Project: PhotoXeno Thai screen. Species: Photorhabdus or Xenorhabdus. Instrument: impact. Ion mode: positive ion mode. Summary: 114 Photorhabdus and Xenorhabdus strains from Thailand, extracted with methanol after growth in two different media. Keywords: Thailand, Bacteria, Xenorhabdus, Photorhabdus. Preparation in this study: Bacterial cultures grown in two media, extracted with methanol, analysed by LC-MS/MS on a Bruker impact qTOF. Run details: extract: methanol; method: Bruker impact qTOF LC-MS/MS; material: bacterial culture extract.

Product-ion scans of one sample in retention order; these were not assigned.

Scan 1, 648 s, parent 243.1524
strong (>30%): 105.069
medium (5-30%): 98.060 103.054 106.073 120.081 154.072 172.113
weak (<5%): 107.075 130.066 207.094 240.102

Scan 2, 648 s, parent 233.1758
strong (>30%): 95.084 107.085 109.101 116.971 121.100 202.078
medium (5-30%): 105.033 116.013 124.018 135.115 137.095 139.110 182.098 203.084

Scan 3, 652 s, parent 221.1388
strong (>30%): 105.068 191.085
medium (5-30%): 95.060 114.053 119.047 131.086 165.069 178.999 189.069 190.075 192.090 200.036 204.094 205.095

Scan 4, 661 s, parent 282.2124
strong (>30%): 191.085 192.093 203.085 220.088
medium (5-30%): 115.054 180.080 190.078 193.097 202.077 204.093 205.102 219.081 221.093 235.110

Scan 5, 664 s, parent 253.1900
strong (>30%): 200.236
medium (5-30%): 104.058 105.072 106.061 111.082 117.962 142.901 157.087 167.001 167.027 167.084 170.949 172.966 213.096

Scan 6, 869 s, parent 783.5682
strong (>30%): 393.297 413.266
medium (5-30%): 117.090 133.085 144.077 166.090 177.112 188.103 394.301 414.269
weak (<5%): 99.080

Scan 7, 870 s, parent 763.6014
strong (>30%): 393.297
medium (5-30%): 99.079 117.091 133.085 144.076 166.090 177.112 188.104 394.301
weak (<5%): 115.075 210.117 395.303
